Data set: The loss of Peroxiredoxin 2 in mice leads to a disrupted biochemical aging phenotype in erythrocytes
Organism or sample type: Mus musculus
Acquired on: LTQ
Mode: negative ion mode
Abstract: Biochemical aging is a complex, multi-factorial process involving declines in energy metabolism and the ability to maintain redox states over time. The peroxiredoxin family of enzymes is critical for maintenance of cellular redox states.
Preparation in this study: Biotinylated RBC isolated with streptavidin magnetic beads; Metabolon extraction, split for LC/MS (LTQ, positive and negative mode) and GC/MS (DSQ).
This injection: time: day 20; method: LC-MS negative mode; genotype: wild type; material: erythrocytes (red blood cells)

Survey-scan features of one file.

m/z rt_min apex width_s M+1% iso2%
210.2 5.43 9.2e3 11 - -
762.7 5.43 7.2e3 7 - -
872.0 5.43 6.3e3 3 - -
224.3 5.43 4.7e3 3 - -
515.3 5.43 3.8e3 3 - -
321.3 5.44 1.5e4 3 - -
337.3 5.44 1.4e4 6 - -
773.8 5.44 8.6e3 3 - -
662.0 5.44 8.4e3 8 - -
664.2 5.44 8.2e3 6 - -
592.5 5.44 8.1e3 13 - -
421.7 5.44 7.0e3 3 - -
593.6 5.44 5.9e3 5 - -
218.2 5.44 5.7e3 17 - -
216.3 5.44 5.1e3 10 - -
711.5 5.44 5.0e3 3 - -
156.2 5.44 3.1e3 2 - -
418.8 5.45 9.4e3 5 - -
194.2 5.45 7.9e3 4 - -
571.4 5.45 6.5e3 2 - -
226.2 5.45 3.8e3 5 - -
387.2 5.45 1.5e4 3 - -
650.8 5.45 1.1e4 5 - -
433.5 5.45 1.1e4 5 - -
413.5 5.45 1.1e4 6 - -
456.5 5.45 1.0e4 5 - -
852.5 5.45 1.0e4 8 - -
386.3 5.45 9.3e3 4 - -
391.2 5.45 9.2e3 4 - -
261.3 5.45 8.6e3 7 - -
628.8 5.45 5.7e3 7 - -
436.4 5.45 4.5e3 2 - -
502.6 5.45 4.1e3 3 - -
611.7 5.45 3.6e3 4 - -
183.2 5.46 1.6e4 19 - -
320.5 5.46 1.6e4 4 - -
554.4 5.46 1.2e4 2 - -
811.5 5.46 1.0e4 3 - -
806.3 5.46 3.4e3 2 - -
454.6 5.47 1.6e4 1 - -
352.7 5.47 1.4e4 5 - -
632.6 5.47 1.2e4 6 - -
649.7 5.47 1.1e4 9 - -
342.5 5.47 9.3e3 5 - -
465.4 5.47 7.0e3 16 - -
100.2 5.47 6.7e3 6 - -
884.6 5.47 6.1e3 4 - -
553.3 5.47 5.9e3 2 - -
588.2 5.47 5.5e3 4 - -
551.1 5.47 4.8e3 8 - -
566.8 5.47 4.5e3 2 - -
578.6 5.47 4.4e3 5 - -
455.5 5.47 1.3e4 3 - -
419.5 5.47 1.2e4 8 - -
585.2 5.47 8.5e3 4 - -
573.2 5.47 8.2e3 3 - -
604.1 5.47 6.5e3 2 - -
294.3 5.47 6.3e3 9 - -
653.7 5.47 5.2e3 6 - -
658.4 5.47 4.3e3 4 - -
684.6 5.47 4.2e3 4 - -
918.6 5.47 3.6e3 3 - -
922.2 5.47 3.4e3 4 - -
374.4 5.48 1.6e4 2 - -
361.5 5.48 1.1e4 2 - -
902.6 5.48 1.1e4 3 - -
572.3 5.48 1.1e4 2 - -
543.4 5.48 1.0e4 6 - -
888.5 5.48 1.0e4 2 - -
816.6 5.48 1.0e4 3 - -
702.4 5.48 9.7e3 2 60 -
493.4 5.48 9.5e3 8 - -
363.6 5.48 8.6e3 5 - -
696.4 5.48 8.3e3 4 - -
597.2 5.48 8.0e3 2 - -
695.5 5.48 7.8e3 6 - -
887.8 5.48 7.7e3 2 - -
802.7 5.48 7.5e3 4 - -
694.2 5.48 7.3e3 5 - -
569.2 5.48 7.2e3 2 - -
765.6 5.48 6.8e3 12 - -
498.8 5.48 6.5e3 3 - -
853.6 5.48 5.5e3 7 - -
617.1 5.48 3.7e3 3 - -
587.2 5.48 1.5e4 2 - -
870.4 5.48 1.5e4 4 - -
407.3 5.48 1.4e4 7 - -
478.5 5.48 1.3e4 5 - -
153.1 5.48 1.3e4 8 - -
558.2 5.48 1.2e4 3 - -
787.7 5.48 9.9e3 2 - -
556.5 5.48 9.0e3 3 - -
804.4 5.48 8.1e3 3 - -
538.5 5.48 7.6e3 5 - -
391.6 5.48 6.5e3 2 - -
701.2 5.48 6.1e3 2 - -
640.3 5.48 5.6e3 5 - -
435.3 5.48 5.3e3 11 - -
610.4 5.48 4.9e3 3 - -
624.5 5.48 4.3e3 5 - -
